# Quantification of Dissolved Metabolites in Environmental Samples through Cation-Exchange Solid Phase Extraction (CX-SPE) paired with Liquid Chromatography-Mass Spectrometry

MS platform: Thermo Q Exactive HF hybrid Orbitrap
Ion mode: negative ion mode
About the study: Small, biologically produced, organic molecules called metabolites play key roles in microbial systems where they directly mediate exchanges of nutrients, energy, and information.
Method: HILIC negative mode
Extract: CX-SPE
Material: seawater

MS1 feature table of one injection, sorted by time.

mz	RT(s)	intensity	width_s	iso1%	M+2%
188.094	286	7.5e4	12	-	-
204.089	286	6.9e4	18	-	-
211.074	286	6.7e4	11	-	-
151.062	286	6.4e4	20	-	-
174.067	286	5.7e4	13	-	-
135.030	286	5.3e4	21	-	-
117.045	286	5.0e4	17	-	-
176.082	286	5.0e4	18	-	-
149.083	286	4.6e4	11	-	-
78.973	286	4.6e4	127	-	-
199.062	286	4.4e4	12	-	-
99.044	286	3.8e4	10	-	-
150.030	286	3.7e4	18	-	-
328.156	287	5.0e4	109	-	-
122.024	287	4.6e4	40	-	-
98.035	287	5.7e4	15	-	-
212.017	288	6.3e4	21	-	-
237.089	288	6.2e4	9	-	-
288.059	288	5.6e4	38	-	-
121.059	288	4.7e4	11	-	-
61.026	288	4.7e4	7	-	-
123.067	289	1.2e5	8	-	-
94.997	289	3.8e4	23	-	-
66.009	290	2.1e5	5	-	-
196.065	290	1.1e5	26	-	-
69.008	290	8.9e4	6	-	-
61.017	290	8.6e4	6	-	-
84.044	290	6.2e4	19	-	-
200.057	290	4.5e4	8	-	-
137.071	290	3.8e4	18	-	-
226.018	290	3.5e4	8	-	-
127.076	291	4.2e4	63	-	-
313.932	292	1.4e5	9	-	-
212.019	292	7.4e4	7	-	-
326.188	292	4.6e4	73	-	-
421.169	292	4.4e4	36	-	-
207.050	292	3.7e4	5	-	-
139.032	293	1.3e5	24	-	-
117.055	294	1.1e5	35	-	-
236.953	294	5.0e4	9	-	-
200.173	295	6.5e4	32	-	-
212.134	295	5.5e4	7	-	-
233.155	296	5.4e4	65	-	-
257.240	296	4.1e4	31	-	-
95.984	296	3.7e4	8	-	-
228.205	296	3.6e4	24	-	-
77.968	297	2.3e5	202	-	-
265.157	297	4.3e4	42	-	-
61.002	298	2.7e5	6	-	-
215.997	298	7.7e4	21	-	-
227.057	298	4.7e4	14	-	-
155.035	299	5.0e4	35	-	-
221.875	300	1.7e5	11	-	-
61.861	300	1.6e5	4	-	-
223.872	301	9.4e4	21	-	-
125.035	301	5.9e4	10	-	-
251.032	301	1.6e5	26	-	-
339.201	301	1.2e5	15	-	-
61.017	301	1.0e5	19	-	-
61.861	302	1.9e5	7	-	-
62.013	302	1.2e5	6	-	-
115.026	302	5.0e4	6	-	-
62.114	303	2.1e5	7	-	-
94.029	303	1.6e5	22	-	-
61.951	304	7.7e4	10	-	-
90.009	307	2.6e5	6	-	-
108.019	307	1.1e5	6	-	-
226.109	309	1.0e5	9	-	-
212.132	309	7.1e4	34	-	-
167.053	310	1.3e5	31	-	-
473.284	310	9.6e4	39	-	-
227.093	310	7.3e4	7	-	-
312.173	310	6.5e4	6	-	-
227.202	311	2.6e5	163	-	-
115.075	311	2.1e5	7	-	-
112.998	311	1.1e5	9	-	-
140.071	311	5.9e4	8	-	-
213.074	312	2.7e5	24	-	-
600.152	312	9.2e4	7	-	-
293.761	314	8.6e4	16	-	-
61.036	314	7.8e4	4	-	-
212.018	314	6.8e4	4	-	-
178.081	314	1.7e5	23	-	-
62.023	314	1.4e5	15	-	-
135.097	314	1.2e5	16	-	-
61.951	315	1.5e5	11	-	-
190.002	315	1.4e5	30	-	-
122.035	316	2.8e5	16	-	-
93.008	316	2.5e5	4	-	-
90.009	316	2.2e5	5	-	-
82.029	316	2.2e5	18	-	-
172.062	316	2.2e5	6	-	-
162.078	316	2.0e5	14	-	-
99.019	316	2.0e5	8	-	-
158.047	316	1.3e5	6	-	-
111.019	316	9.3e4	15	-	-
147.067	318	2.7e5	7	-	-
175.062	318	2.5e5	7	-	-
138.066	318	1.9e5	9	-	-
149.046	318	1.4e5	9	-	-
